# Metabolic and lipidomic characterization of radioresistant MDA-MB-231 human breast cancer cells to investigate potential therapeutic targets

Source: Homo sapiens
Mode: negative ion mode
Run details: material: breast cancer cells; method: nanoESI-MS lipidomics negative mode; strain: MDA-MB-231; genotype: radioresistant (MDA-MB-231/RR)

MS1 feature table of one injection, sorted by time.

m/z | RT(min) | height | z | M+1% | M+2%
607.6 | 0.48 | 5.0e3 | - | - | -
757.7 | 0.48 | 3.3e3 | - | - | -
605.0 | 0.48 | 3.3e3 | - | - | -
804.4 | 0.48 | 3.2e3 | - | - | -
641.9 | 0.48 | 3.0e3 | - | - | -
887.6 | 0.48 | 6.4e3 | - | - | -
558.1 | 0.48 | 4.9e3 | - | - | -
511.2 | 0.48 | 4.9e3 | - | - | -
777.5 | 0.48 | 3.6e3 | - | - | -
762.4 | 0.48 | 3.6e3 | - | - | -
567.8 | 0.48 | 3.6e3 | - | - | -
582.3 | 0.48 | 6.7e3 | - | - | -
776.6 | 0.48 | 3.9e3 | - | - | -
588.6 | 0.48 | 3.6e3 | - | - | -
810.8 | 0.48 | 3.4e3 | - | - | -
1061.4 | 0.48 | 2.9e3 | - | - | -
846.5 | 0.48 | 2.7e3 | - | - | -
556.9 | 0.48 | 5.7e3 | - | - | -
885.2 | 0.48 | 4.0e3 | - | - | -
550.5 | 0.48 | 3.5e3 | - | - | -
549.9 | 0.48 | 3.5e3 | - | - | -
648.4 | 0.48 | 2.8e3 | - | - | -
844.5 | 0.48 | 2.8e3 | 1 | 68 | -
590.4 | 0.48 | 4.3e3 | - | - | -
576.9 | 0.48 | 4.3e3 | - | - | -
540.2 | 0.48 | 3.9e3 | - | - | -
575.7 | 0.48 | 3.3e3 | - | - | -
598.1 | 0.48 | 3.3e3 | - | - | -
1040.9 | 0.49 | 3.7e3 | - | - | -
597.1 | 0.49 | 3.6e3 | - | - | -
1062.4 | 0.49 | 3.0e3 | 1 | 83 | -
811.7 | 0.49 | 3.0e3 | - | - | -
865.5 | 0.49 | 3.0e3 | 1 | 72 | -
1087.4 | 0.49 | 2.8e3 | - | - | -
1013.4 | 0.49 | 2.6e3 | - | - | -
595.2 | 0.49 | 7.1e3 | - | - | -
718.8 | 0.49 | 5.9e3 | - | - | -
539.5 | 0.49 | 4.6e3 | - | - | -
560.1 | 0.49 | 4.5e3 | - | - | -
744.7 | 0.49 | 4.0e3 | - | - | -
1038.8 | 0.49 | 4.0e3 | - | - | -
580.8 | 0.49 | 3.5e3 | - | - | -
721.8 | 0.49 | 2.8e3 | - | - | -
569.2 | 0.49 | 3.0e3 | - | - | -
551.2 | 0.49 | 4.8e3 | - | - | -
509.3 | 0.49 | 4.4e3 | - | - | -
766.8 | 0.49 | 3.5e3 | - | - | -
716.5 | 0.49 | 3.3e3 | - | - | -
624.1 | 0.49 | 3.0e3 | - | - | -
570.4 | 0.49 | 2.7e3 | - | - | -
639.0 | 0.49 | 2.7e3 | - | - | -
886.8 | 0.50 | 6.0e3 | - | - | -
863.9 | 0.50 | 3.5e3 | - | - | -
1064.1 | 0.50 | 3.0e3 | - | - | -
622.4 | 0.50 | 2.7e3 | - | - | -
1054.3 | 0.50 | 2.6e3 | - | - | -
539.3 | 0.50 | 6.1e3 | - | - | -
806.7 | 0.50 | 5.2e3 | - | - | -
534.3 | 0.50 | 4.7e3 | - | - | -
592.0 | 0.50 | 4.6e3 | 1 | 54 | -
600.6 | 0.50 | 4.1e3 | - | - | -
615.0 | 0.50 | 3.8e3 | - | - | -
775.6 | 0.50 | 3.6e3 | - | - | -
816.5 | 0.50 | 3.3e3 | - | - | -
605.2 | 0.50 | 2.6e3 | - | - | -
1066.6 | 0.50 | 4.7e3 | - | - | -
746.6 | 0.50 | 4.4e3 | - | - | -
1067.0 | 0.50 | 3.8e3 | - | - | -
632.5 | 0.50 | 3.6e3 | - | - | -
1064.7 | 0.50 | 3.5e3 | - | - | -
548.0 | 0.50 | 3.0e3 | - | - | -
605.1 | 0.50 | 2.9e3 | - | - | -
511.1 | 0.50 | 5.4e3 | - | - | -
580.3 | 0.50 | 4.9e3 | - | - | -
630.2 | 0.50 | 3.7e3 | - | - | -
556.4 | 0.50 | 3.7e3 | - | - | -
861.8 | 0.50 | 3.3e3 | 1 | 67 | -
549.1 | 0.50 | 3.1e3 | - | - | -
1012.5 | 0.50 | 2.7e3 | 1 | 100 | -
766.6 | 0.50 | 4.8e3 | - | - | -
835.6 | 0.50 | 4.8e3 | - | - | -
836.5 | 0.50 | 4.7e3 | - | - | -
597.5 | 0.50 | 3.4e3 | - | - | -
614.0 | 0.51 | 5.1e3 | - | - | -
588.6 | 0.51 | 4.2e3 | - | - | -
600.0 | 0.51 | 3.8e3 | - | - | -
1058.9 | 0.51 | 2.9e3 | - | - | -
1036.5 | 0.51 | 2.8e3 | - | - | -
1086.9 | 0.51 | 2.8e3 | - | - | -
904.6 | 0.51 | 2.6e3 | - | - | -
809.4 | 0.51 | 4.7e3 | - | - | -
750.6 | 0.51 | 4.7e3 | - | - | -
722.6 | 0.51 | 4.0e3 | - | - | -
844.5 | 0.51 | 3.2e3 | 1 | 66 | -
1028.4 | 0.51 | 2.6e3 | 1 | 92 | -
607.1 | 0.51 | 6.5e3 | - | - | -
630.5 | 0.51 | 4.0e3 | - | - | -
1088.7 | 0.51 | 3.8e3 | 1 | 76 | -
589.2 | 0.51 | 3.5e3 | - | - | -
635.0 | 0.51 | 3.3e3 | 1 | 56 | -
1039.4 | 0.51 | 3.3e3 | - | - | -
837.6 | 0.51 | 2.9e3 | - | - | -
838.4 | 0.51 | 2.9e3 | - | - | -
758.2 | 0.51 | 5.6e3 | - | - | -
719.6 | 0.51 | 4.5e3 | - | - | -
579.3 | 0.51 | 4.5e3 | - | - | -
831.6 | 0.51 | 3.7e3 | - | - | -
1063.1 | 0.51 | 3.2e3 | - | - | -
867.6 | 0.51 | 3.1e3 | - | - | -
636.1 | 0.51 | 2.7e3 | - | - | -
777.5 | 0.51 | 2.7e3 | - | - | -
537.8 | 0.51 | 5.2e3 | - | - | -
818.4 | 0.51 | 5.1e3 | - | - | -
632.3 | 0.51 | 4.4e3 | - | - | -
1069.7 | 0.51 | 3.8e3 | - | - | -
510.2 | 0.51 | 3.7e3 | - | - | -
550.8 | 0.51 | 3.6e3 | - | - | -
1040.0 | 0.51 | 3.5e3 | 1 | 77 | -
1056.6 | 0.51 | 2.6e3 | - | - | -
610.4 | 0.52 | 7.3e3 | - | - | -
761.4 | 0.52 | 6.9e3 | - | - | -
759.8 | 0.52 | 6.3e3 | - | - | -
567.4 | 0.52 | 4.1e3 | - | - | -
749.6 | 0.52 | 4.0e3 | - | - | -
642.2 | 0.52 | 3.8e3 | 1 | 59 | -
722.6 | 0.52 | 3.3e3 | - | - | -
618.0 | 0.52 | 3.2e3 | - | - | -
510.6 | 0.52 | 3.1e3 | - | - | -
1012.8 | 0.52 | 3.0e3 | - | - | -
1037.4 | 0.52 | 2.9e3 | - | - | -
747.9 | 0.52 | 5.4e3 | - | - | -
863.7 | 0.52 | 5.1e3 | - | - | -
790.0 | 0.52 | 4.7e3 | - | - | -
1067.9 | 0.52 | 3.7e3 | - | - | -
861.7 | 0.52 | 3.3e3 | - | - | -
484.1 | 0.52 | 2.6e3 | - | - | -
610.4 | 0.52 | 7.4e3 | - | - | -
836.3 | 0.52 | 4.0e3 | - | - | -
511.5 | 0.52 | 3.3e3 | - | - | -
1086.8 | 0.52 | 2.8e3 | - | - | -
1070.2 | 0.52 | 2.7e3 | - | - | -
539.0 | 0.52 | 6.8e3 | - | - | -
790.6 | 0.52 | 5.8e3 | 1 | 50 | -
615.3 | 0.52 | 4.4e3 | - | - | -
539.9 | 0.52 | 4.0e3 | - | - | -
576.3 | 0.52 | 3.9e3 | - | - | -
642.2 | 0.52 | 3.3e3 | - | - | -
1038.2 | 0.52 | 3.2e3 | - | - | -
820.5 | 0.52 | 3.1e3 | - | - | -
886.6 | 0.53 | 6.8e3 | - | - | -
509.2 | 0.53 | 5.5e3 | - | - | -
568.4 | 0.53 | 5.2e3 | - | - | -
883.6 | 0.53 | 3.3e3 | - | - | -
864.7 | 0.53 | 3.2e3 | - | - | -
721.6 | 0.53 | 3.0e3 | - | - | -
773.6 | 0.53 | 2.7e3 | - | - | -
511.1 | 0.53 | 5.3e3 | - | - | -
556.5 | 0.53 | 3.5e3 | - | - | -
775.6 | 0.53 | 3.5e3 | - | - | -
888.6 | 0.53 | 3.5e3 | 1 | 61 | -
597.0 | 0.53 | 3.4e3 | - | - | -
745.6 | 0.53 | 3.4e3 | - | - | -
773.6 | 0.53 | 3.3e3 | - | - | -
1037.8 | 0.53 | 2.9e3 | - | - | -
1030.3 | 0.53 | 2.7e3 | 1 | 79 | -
718.6 | 0.53 | 7.1e3 | - | - | -
538.2 | 0.53 | 6.8e3 | - | - | -
761.7 | 0.53 | 4.6e3 | - | - | -
507.1 | 0.53 | 2.7e3 | - | - | -
595.6 | 0.53 | 4.9e3 | - | - | -
581.5 | 0.53 | 3.7e3 | - | - | -
637.0 | 0.53 | 3.5e3 | - | - | -
632.2 | 0.53 | 3.3e3 | - | - | -
537.9 | 0.53 | 5.3e3 | - | - | -
863.6 | 0.53 | 4.7e3 | - | - | -
579.2 | 0.53 | 3.6e3 | - | - | -
552.4 | 0.53 | 3.4e3 | - | - | -
764.5 | 0.53 | 3.3e3 | - | - | -
532.9 | 0.53 | 3.3e3 | - | - | -
1088.5 | 0.53 | 3.1e3 | - | - | -
605.1 | 0.53 | 3.0e3 | - | - | -
1062.0 | 0.53 | 2.9e3 | - | - | -
539.1 | 0.54 | 6.8e3 | - | - | -
819.5 | 0.54 | 4.7e3 | - | - | -
631.1 | 0.54 | 4.5e3 | - | - | -
766.5 | 0.54 | 4.5e3 | - | - | -
1065.2 | 0.54 | 3.9e3 | - | - | -
720.5 | 0.54 | 3.1e3 | - | - | -
657.1 | 0.54 | 3.1e3 | - | - | -
641.0 | 0.54 | 3.0e3 | - | - | -
508.9 | 0.54 | 4.8e3 | - | - | -
808.9 | 0.54 | 4.4e3 | - | - | -
693.6 | 0.54 | 4.0e3 | - | - | -
591.1 | 0.54 | 3.9e3 | - | - | -
746.5 | 0.54 | 3.2e3 | - | - | -
634.5 | 0.54 | 3.1e3 | - | - | -
640.5 | 0.54 | 3.0e3 | - | - | -
811.5 | 0.54 | 2.6e3 | - | - | -
750.6 | 0.54 | 4.7e3 | 1 | 48 | -
580.7 | 0.54 | 4.0e3 | - | - | -
1031.5 | 0.54 | 3.6e3 | - | - | -
523.2 | 0.54 | 3.1e3 | - | - | -
587.5 | 0.54 | 7.0e3 | - | - | -
835.6 | 0.54 | 4.5e3 | - | - | -
566.8 | 0.54 | 4.2e3 | - | - | -
721.6 | 0.54 | 3.7e3 | - | - | -
1068.2 | 0.54 | 3.2e3 | - | - | -
1014.4 | 0.54 | 2.8e3 | - | - | -
561.6 | 0.54 | 5.5e3 | - | - | -
508.6 | 0.54 | 5.2e3 | - | - | -
1040.6 | 0.54 | 3.9e3 | 1 | 82 | -
633.1 | 0.54 | 3.9e3 | - | - | -
540.0 | 0.54 | 3.0e3 | - | - | -
588.2 | 0.55 | 6.4e3 | - | - | -
558.2 | 0.55 | 5.2e3 | - | - | -
577.6 | 0.55 | 4.6e3 | - | - | -
834.6 | 0.55 | 4.2e3 | - | - | -
810.0 | 0.55 | 3.6e3 | - | - | -
805.3 | 0.55 | 3.5e3 | - | - | -
639.9 | 0.55 | 3.2e3 | - | - | -
791.4 | 0.55 | 2.8e3 | - | - | -
507.0 | 0.55 | 2.6e3 | - | - | -
612.8 | 0.55 | 5.2e3 | - | - | -
590.2 | 0.55 | 4.8e3 | - | - | -
631.0 | 0.55 | 4.1e3 | - | - | -
593.2 | 0.55 | 3.3e3 | - | - | -
604.8 | 0.55 | 2.8e3 | - | - | -
693.6 | 0.55 | 2.8e3 | - | - | -
576.4 | 0.55 | 3.3e3 | - | - | -
1039.1 | 0.55 | 2.9e3 | - | - | -
588.0 | 0.55 | 6.8e3 | - | - | -
834.3 | 0.55 | 3.7e3 | - | - | -
569.2 | 0.55 | 3.6e3 | - | - | -
635.0 | 0.55 | 3.4e3 | - | - | -
626.1 | 0.55 | 3.3e3 | 1 | 58 | -
744.6 | 0.55 | 2.8e3 | - | - | -
1091.6 | 0.55 | 2.6e3 | 1 | 98 | -
1043.0 | 0.55 | 2.6e3 | - | - | -
609.9 | 0.55 | 7.1e3 | - | - | -
1068.2 | 0.55 | 4.0e3 | - | - | -
597.1 | 0.55 | 3.3e3 | - | - | -
748.6 | 0.56 | 7.0e3 | - | - | -
611.7 | 0.56 | 5.9e3 | - | - | -
719.6 | 0.56 | 5.6e3 | - | - | -
617.0 | 0.56 | 4.5e3 | - | - | -
833.9 | 0.56 | 4.0e3 | - | - | -
774.5 | 0.56 | 3.8e3 | - | - | -
576.1 | 0.56 | 5.4e3 | - | - | -
746.6 | 0.56 | 3.2e3 | - | - | -
626.5 | 0.56 | 2.9e3 | - | - | -
592.2 | 0.56 | 6.8e3 | - | - | -
556.9 | 0.56 | 6.6e3 | 1 | 46 | -
809.2 | 0.56 | 6.4e3 | - | - | -
509.2 | 0.56 | 5.4e3 | - | - | -
775.6 | 0.56 | 5.0e3 | - | - | -
761.9 | 0.56 | 4.5e3 | - | - | -
776.6 | 0.56 | 4.3e3 | - | - | -
791.5 | 0.56 | 3.3e3 | 1 | 76 | -
1036.6 | 0.56 | 2.8e3 | - | - | -
887.6 | 0.56 | 6.4e3 | 1 | 38 | -
612.3 | 0.56 | 6.3e3 | - | - | -
538.9 | 0.56 | 6.0e3 | - | - | -
597.3 | 0.56 | 4.1e3 | - | - | -
749.5 | 0.56 | 3.9e3 | - | - | -
885.0 | 0.56 | 3.6e3 | - | - | -
549.7 | 0.56 | 3.3e3 | - | - | -
865.5 | 0.56 | 3.0e3 | - | - | -
641.4 | 0.56 | 2.7e3 | - | - | -
578.1 | 0.57 | 6.7e3 | - | - | -
820.5 | 0.57 | 3.6e3 | - | - | -
598.2 | 0.57 | 3.5e3 | - | - | -
598.1 | 0.57 | 3.5e3 | - | - | -
792.5 | 0.57 | 3.2e3 | - | - | -
721.8 | 0.57 | 3.2e3 | - | - | -
1070.9 | 0.57 | 2.8e3 | - | - | -
568.2 | 0.57 | 7.2e3 | - | - | -
613.1 | 0.57 | 6.8e3 | - | - | -
580.3 | 0.57 | 4.6e3 | - | - | -
1014.6 | 0.57 | 4.3e3 | - | - | -
722.7 | 0.57 | 3.4e3 | - | - | -
835.9 | 0.57 | 3.2e3 | - | - | -
1087.7 | 0.57 | 2.9e3 | - | - | -
789.6 | 0.57 | 6.9e3 | - | - | -
556.6 | 0.57 | 4.5e3 | - | - | -
588.9 | 0.57 | 4.4e3 | - | - | -
883.6 | 0.57 | 4.2e3 | - | - | -
1060.7 | 0.57 | 3.3e3 | - | - | -
1042.5 | 0.57 | 3.1e3 | 1 | 58 | -
1012.2 | 0.57 | 2.8e3 | - | - | -
618.4 | 0.57 | 2.7e3 | - | - | -
614.2 | 0.57 | 4.4e3 | - | - | -
832.3 | 0.57 | 3.8e3 | - | - | -
1089.4 | 0.57 | 2.9e3 | - | - | -
844.4 | 0.57 | 2.7e3 | - | - | -
886.6 | 0.57 | 7.4e3 | - | - | -
595.2 | 0.57 | 6.6e3 | - | - | -
590.6 | 0.57 | 3.7e3 | - | - | -
766.5 | 0.57 | 3.3e3 | - | - | -
837.5 | 0.57 | 2.9e3 | - | - | -
747.0 | 0.57 | 2.9e3 | - | - | -
764.6 | 0.57 | 2.6e3 | - | - | -
534.7 | 0.58 | 7.4e3 | - | - | -
588.3 | 0.58 | 5.8e3 | - | - | -
835.6 | 0.58 | 4.4e3 | - | - | -
1038.5 | 0.58 | 4.1e3 | - | - | -
721.6 | 0.58 | 3.6e3 | - | - | -
803.3 | 0.58 | 2.9e3 | - | - | -
596.3 | 0.58 | 6.9e3 | - | - | -
719.7 | 0.58 | 4.6e3 | - | - | -
606.4 | 0.58 | 4.5e3 | - | - | -
805.8 | 0.58 | 4.4e3 | - | - | -
599.9 | 0.58 | 4.2e3 | - | - | -
632.8 | 0.58 | 3.6e3 | - | - | -
540.1 | 0.58 | 3.4e3 | - | - | -
577.1 | 0.58 | 3.3e3 | - | - | -
549.4 | 0.58 | 3.3e3 | - | - | -
1037.4 | 0.58 | 3.2e3 | - | - | -
832.7 | 0.58 | 3.1e3 | - | - | -
615.1 | 0.58 | 2.6e3 | - | - | -
550.1 | 0.58 | 5.1e3 | - | - | -
766.5 | 0.58 | 4.0e3 | 1 | 68 | -
540.4 | 0.58 | 3.1e3 | - | - | -
641.2 | 0.58 | 3.0e3 | - | - | -
885.2 | 0.58 | 2.6e3 | - | - | -
816.4 | 0.58 | 2.6e3 | - | - | -
656.9 | 0.58 | 2.6e3 | - | - | -
1012.5 | 0.58 | 2.6e3 | - | - | -
810.6 | 0.58 | 4.8e3 | - | - | -
790.4 | 0.58 | 4.7e3 | - | - | -
783.9 | 0.58 | 4.2e3 | - | - | -
775.5 | 0.58 | 4.0e3 | - | - | -
716.6 | 0.58 | 3.8e3 | - | - | -
1069.8 | 0.58 | 3.0e3 | - | - | -
693.5 | 0.58 | 3.0e3 | - | - | -
792.4 | 0.58 | 2.8e3 | - | - | -
569.3 | 0.58 | 3.8e3 | - | - | -
591.5 | 0.58 | 3.2e3 | - | - | -
634.6 | 0.58 | 3.0e3 | - | - | -
1030.5 | 0.58 | 2.7e3 | - | - | -
634.8 | 0.58 | 2.6e3 | - | - | -
583.5 | 0.59 | 6.5e3 | - | - | -
888.7 | 0.59 | 3.7e3 | 1 | 68 | -
861.6 | 0.59 | 3.5e3 | 1 | 66 | -
883.6 | 0.59 | 3.2e3 | - | - | -
816.6 | 0.59 | 2.8e3 | - | - | -
642.3 | 0.59 | 2.8e3 | - | - | -
1011.5 | 0.59 | 2.7e3 | - | - | -
578.5 | 0.59 | 4.6e3 | - | - | -
776.7 | 0.59 | 3.8e3 | - | - | -
626.3 | 0.59 | 3.6e3 | - | - | -
593.1 | 0.59 | 3.6e3 | - | - | -
864.7 | 0.59 | 3.6e3 | - | - | -
618.1 | 0.59 | 3.6e3 | - | - | -
1041.2 | 0.59 | 3.1e3 | 1 | 75 | -
911.7 | 0.59 | 2.6e3 | - | - | -
557.7 | 0.59 | 5.3e3 | - | - | -
774.6 | 0.59 | 3.9e3 | - | - | -
1064.2 | 0.59 | 3.7e3 | - | - | -
793.5 | 0.59 | 3.1e3 | - | - | -
568.2 | 0.60 | 6.6e3 | - | - | -
808.7 | 0.60 | 6.0e3 | - | - | -
758.7 | 0.60 | 4.0e3 | - | - | -
1062.3 | 0.60 | 3.2e3 | - | - | -
629.9 | 0.60 | 3.0e3 | - | - | -
746.5 | 0.60 | 2.7e3 | - | - | -
576.1 | 0.60 | 5.0e3 | - | - | -
722.6 | 0.60 | 4.2e3 | - | - | -
1064.8 | 0.60 | 3.9e3 | - | - | -
721.8 | 0.60 | 3.2e3 | - | - | -
744.6 | 0.60 | 3.0e3 | - | - | -
887.6 | 0.60 | 6.7e3 | - | - | -
592.1 | 0.60 | 5.9e3 | - | - | -
807.0 | 0.60 | 5.8e3 | - | - | -
538.4 | 0.60 | 5.7e3 | - | - | -
759.3 | 0.60 | 5.5e3 | - | - | -
509.1 | 0.60 | 5.4e3 | - | - | -
1066.3 | 0.60 | 4.0e3 | - | - | -
1040.5 | 0.60 | 3.6e3 | - | - | -
1060.9 | 0.60 | 2.9e3 | - | - | -
533.7 | 0.60 | 2.6e3 | - | - | -
836.8 | 0.60 | 2.6e3 | - | - | -
820.7 | 0.60 | 2.6e3 | - | - | -
508.8 | 0.60 | 5.7e3 | - | - | -
617.2 | 0.60 | 3.7e3 | - | - | -
1086.9 | 0.60 | 3.1e3 | - | - | -
570.2 | 0.60 | 3.1e3 | - | - | -
507.2 | 0.60 | 2.7e3 | - | - | -
608.0 | 0.60 | 6.8e3 | - | - | -
578.2 | 0.60 | 5.9e3 | - | - | -
591.2 | 0.60 | 4.0e3 | - | - | -
533.1 | 0.60 | 3.5e3 | - | - | -
549.4 | 0.60 | 2.7e3 | - | - | -
540.3 | 0.60 | 2.6e3 | - | - | -
1066.0 | 0.61 | 4.4e3 | - | - | -
552.4 | 0.61 | 3.9e3 | - | - | -
631.1 | 0.61 | 5.1e3 | - | - | -
576.1 | 0.61 | 4.9e3 | - | - | -
762.5 | 0.61 | 3.5e3 | - | - | -
1063.5 | 0.61 | 3.1e3 | - | - | -
512.1 | 0.61 | 3.0e3 | - | - | -
